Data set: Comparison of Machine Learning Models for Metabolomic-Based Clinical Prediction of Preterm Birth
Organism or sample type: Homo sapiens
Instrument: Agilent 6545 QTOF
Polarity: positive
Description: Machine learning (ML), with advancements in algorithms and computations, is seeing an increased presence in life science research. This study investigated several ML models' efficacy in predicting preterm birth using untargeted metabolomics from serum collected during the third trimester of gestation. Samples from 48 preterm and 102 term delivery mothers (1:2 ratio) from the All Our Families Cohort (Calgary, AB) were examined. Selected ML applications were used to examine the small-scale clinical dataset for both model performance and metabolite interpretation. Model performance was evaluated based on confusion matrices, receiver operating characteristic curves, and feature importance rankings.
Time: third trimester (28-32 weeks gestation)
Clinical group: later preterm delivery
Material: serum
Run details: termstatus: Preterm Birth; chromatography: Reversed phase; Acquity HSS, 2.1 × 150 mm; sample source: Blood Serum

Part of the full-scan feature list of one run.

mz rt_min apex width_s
255.115 7.27 9.9e2 4
175.080 7.28 8.1e2 6
208.169 7.28 1.2e3 3
283.151 7.28 1.0e3 5
265.177 7.29 3.0e3 7
499.250 7.29 3.4e3 4
191.104 7.29 6.4e2 4
321.166 7.30 1.0e3 11
295.069 7.30 8.5e2 3
266.179 7.30 5.5e2 7
389.249 7.32 3.9e3 10
433.275 7.32 2.7e3 10
96.960 7.32 5.4e2 83
247.130 7.32 3.4e3 4
219.099 7.32 7.3e2 6
462.261 7.32 6.1e2 10
418.234 7.33 6.1e2 7
440.247 7.33 6.1e2 9
193.119 7.34 1.7e3 5
255.156 7.34 1.1e3 4
477.301 7.35 1.6e3 9
337.197 7.35 8.7e2 5
105.033 7.35 7.1e2 4
329.194 7.35 6.3e2 4
239.127 7.36 2.8e3 4
163.075 7.36 2.5e3 4
249.109 7.36 1.7e3 10
391.207 7.36 1.7e3 4
159.554 7.36 1.2e3 3
90.507 7.37 2.4e3 66
390.249 7.37 1.4e3 4
355.210 7.37 1.2e3 4
323.079 7.37 8.7e2 3
307.114 7.37 7.1e2 3
355.143 7.37 2.1e3 2
210.080 7.37 1.6e3 3
216.097 7.37 1.4e3 3
199.180 7.37 1.2e3 3
91.504 7.37 1.2e3 9
142.976 7.37 1.1e3 8
